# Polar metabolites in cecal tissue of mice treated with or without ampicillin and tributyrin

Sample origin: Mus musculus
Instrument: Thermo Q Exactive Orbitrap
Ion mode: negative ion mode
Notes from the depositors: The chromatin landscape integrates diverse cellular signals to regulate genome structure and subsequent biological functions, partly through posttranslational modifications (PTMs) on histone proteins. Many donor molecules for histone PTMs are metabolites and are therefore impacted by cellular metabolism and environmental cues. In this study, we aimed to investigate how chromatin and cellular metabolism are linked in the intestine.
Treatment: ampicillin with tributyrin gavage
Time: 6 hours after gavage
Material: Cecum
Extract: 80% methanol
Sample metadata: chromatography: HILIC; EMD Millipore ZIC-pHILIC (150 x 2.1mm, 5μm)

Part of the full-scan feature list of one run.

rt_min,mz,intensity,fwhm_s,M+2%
0.37,62.997,6.6e5,124,-
1.88,750.515,1.5e6,13,-
1.88,707.503,1.3e6,11,-
1.88,735.534,1.2e6,11,-
1.88,775.528,1.1e6,11,-
1.88,489.278,9.0e5,15,-
1.88,839.487,8.0e5,13,-
1.88,731.502,5.1e5,9,-
1.90,421.227,5.8e5,18,-
1.91,701.513,1.9e7,13,10
1.91,699.497,1.9e7,13,-
1.91,865.503,1.8e7,13,26
1.91,727.529,1.2e7,11,-
1.91,817.503,8.0e6,13,-
1.91,723.498,7.7e6,11,-
1.91,819.518,6.9e6,15,27
1.91,751.529,6.5e6,11,23
1.91,725.513,6.2e6,13,-
1.91,473.282,5.1e6,13,6
1.91,729.544,4.3e6,11,12
1.91,673.482,3.3e6,13,19
1.91,685.518,2.6e6,11,22
1.91,841.503,2.2e6,13,-
1.91,697.482,1.7e6,13,-
1.91,843.518,1.5e6,13,-
1.91,711.534,1.3e6,11,-
1.91,721.482,1.1e6,13,-
1.91,709.518,1.0e6,11,-
1.91,733.519,1.0e6,11,-
1.91,683.503,1.0e6,11,-
1.91,653.302,8.9e5,22,-
1.91,713.549,8.1e5,11,19
1.91,815.487,7.9e5,15,-
1.91,777.545,7.2e5,9,-
1.91,493.336,6.5e5,9,-
1.91,687.497,5.8e5,13,-
1.91,713.513,5.7e5,13,-
1.91,737.548,5.1e5,13,-
1.91,705.487,4.4e5,11,-
1.93,106.041,1.7e7,7,-
1.93,107.036,1.6e6,7,-
1.93,109.041,1.1e6,15,-
1.93,298.943,9.1e5,13,-
1.93,145.052,8.5e5,7,-
1.93,110.036,8.4e5,7,-
1.93,92.026,6.8e5,7,-
1.93,91.030,6.7e5,7,-
1.93,132.057,6.5e5,7,-
1.93,120.057,5.0e5,7,-
1.93,133.052,4.5e5,7,-
1.93,121.052,4.3e5,7,-
1.94,465.304,1.3e8,11,3
1.94,477.304,2.2e6,11,-
1.94,479.320,2.1e6,11,-
1.94,793.503,1.5e6,23,-
1.94,791.488,8.5e5,18,-
1.94,491.320,5.9e5,13,-
1.97,507.315,7.0e5,18,-
1.97,509.331,6.6e5,20,-
2.00,479.284,5.9e5,18,-
2.00,827.477,4.1e5,9,-
2.06,279.164,3.1e6,16,5
2.06,165.041,5.4e5,14,-
2.06,531.303,1.3e6,7,-
2.06,665.356,1.2e6,7,-
2.06,637.361,1.0e6,7,-
2.06,591.340,1.0e6,7,-
2.06,577.324,8.8e5,5,-
2.06,623.345,8.5e5,5,-
2.06,651.377,8.3e5,7,-
2.06,731.460,5.3e5,7,-
2.06,605.355,4.9e5,7,-
2.06,665.392,4.6e5,7,-
2.08,265.148,5.6e7,12,5
2.08,72.990,6.6e5,12,-
2.09,681.297,1.3e7,12,9
2.09,697.293,4.6e6,12,9
2.09,655.422,2.3e6,12,9
2.09,689.537,5.0e5,12,-
2.09,441.253,4.6e5,16,-
2.09,529.463,4.3e5,14,-
2.11,311.169,4.1e7,12,4
2.11,325.184,3.9e7,14,4
2.11,297.153,2.5e7,11,4
2.11,339.200,1.1e7,18,5
2.11,293.143,4.3e6,11,21
2.11,307.159,4.0e6,11,27
2.11,293.179,1.8e6,16,-
2.11,275.169,1.8e6,9,-
2.11,279.127,1.1e6,11,27
2.11,321.174,8.7e5,11,101
2.11,309.174,7.9e5,12,-
2.11,335.190,6.5e5,11,-
2.11,183.012,4.9e5,14,-
2.11,79.957,4.9e5,12,-
2.12,686.422,1.6e6,9,12
2.12,700.437,1.5e6,11,-
2.12,481.300,1.2e6,16,11
2.12,794.508,1.2e6,11,-
2.12,640.400,1.1e6,12,-
2.12,490.358,7.8e5,11,-
2.12,462.327,5.4e5,9,-
2.12,446.331,4.8e5,9,-
2.14,283.264,6.1e7,14,2
2.14,327.233,4.4e6,11,2
2.14,269.122,2.4e6,11,8
2.14,420.251,2.3e6,14,-
2.14,281.143,8.6e5,9,-
2.14,116.929,7.4e5,9,-
2.14,311.296,6.9e5,12,-
2.14,329.249,6.4e5,12,-
2.14,303.200,5.8e5,11,-
2.14,362.237,4.4e5,9,-
2.15,747.518,5.1e7,10,-
2.15,745.504,5.9e6,10,-
2.15,463.284,5.8e6,10,-
2.15,641.573,5.3e6,12,10
2.15,461.268,4.9e6,9,-
2.15,687.579,4.0e6,12,11
2.15,769.503,2.3e6,21,-
2.15,715.610,1.8e6,10,-
2.15,761.534,1.6e6,10,-
2.15,438.271,1.3e6,10,-
2.15,534.284,1.2e6,9,-
2.15,723.981,1.1e6,10,19
2.15,797.534,1.1e6,21,-
2.15,672.406,7.8e5,9,-
2.15,499.310,7.1e5,9,-
2.15,658.517,7.0e5,14,-
2.15,719.489,6.5e5,10,-
2.15,733.502,5.8e5,10,-
2.15,601.412,5.8e5,9,-
2.15,487.285,5.0e5,9,-
2.15,497.295,4.9e5,11,-
2.15,483.252,4.6e5,9,-
2.15,557.272,4.2e5,9,-
2.17,403.306,3.2e7,14,4
2.17,303.233,6.0e6,12,-
2.17,281.249,5.9e6,14,-
2.17,374.245,2.3e6,14,-
2.17,255.106,1.5e6,9,-
2.17,305.249,8.2e5,12,-
2.17,301.217,8.1e5,12,-
2.17,72.991,7.2e5,16,-
2.17,269.249,6.3e5,14,-
2.17,252.073,4.7e5,9,-
2.17,437.268,4.6e5,10,-
2.18,459.203,6.0e6,14,5
2.18,771.518,3.9e6,12,-
2.18,659.547,2.9e6,10,-
2.18,605.406,2.1e6,9,-
2.18,485.267,1.8e6,9,-
2.18,723.595,1.4e6,9,-
2.18,611.526,1.3e6,12,-
2.18,870.588,1.2e6,21,-
2.18,447.333,1.0e6,14,-
2.18,695.465,8.1e5,12,-
2.18,639.558,8.1e5,10,-
2.18,868.571,8.0e5,19,-
2.18,477.344,7.2e5,14,-
2.18,520.306,5.0e5,9,-
2.18,743.478,4.3e5,10,-
2.20,255.233,9.0e7,14,1
2.20,375.275,5.7e7,14,3
2.20,279.233,6.8e6,14,-
2.20,236.096,1.3e6,9,-
2.20,61.988,1.2e6,11,-
2.20,329.270,1.1e6,14,-
2.20,239.060,9.8e5,16,-
2.20,347.244,8.4e5,14,-
2.20,393.278,7.5e5,9,34
2.20,271.228,6.9e5,9,-
2.20,365.247,6.3e5,7,-
2.20,419.302,4.4e5,14,-
2.20,277.217,4.4e5,14,-
2.20,390.286,4.1e5,16,-
2.21,748.527,4.8e7,12,-
2.21,772.529,1.5e7,11,-
2.21,774.544,1.5e7,12,-
2.21,613.542,1.2e7,12,9
2.21,770.513,3.7e6,12,-
2.21,528.274,2.9e6,11,-
2.21,695.565,2.8e6,11,12
2.21,506.289,2.2e6,9,-
2.21,667.533,2.0e6,11,7
2.21,449.313,1.5e6,14,-
2.21,671.466,1.1e6,29,-
2.21,552.274,1.0e6,9,-
2.21,609.510,9.5e5,11,-
2.21,694.568,9.0e5,9,-
2.21,504.274,8.3e5,11,-
2.21,542.289,7.7e5,11,-
2.21,630.486,7.7e5,12,-
2.21,637.542,7.3e5,10,-
2.21,666.536,4.6e5,11,-
2.21,556.304,4.5e5,7,-
2.21,492.280,4.2e5,9,-
2.23,253.217,1.1e6,12,-
2.23,301.238,9.5e5,14,-
2.23,297.243,9.3e5,18,-
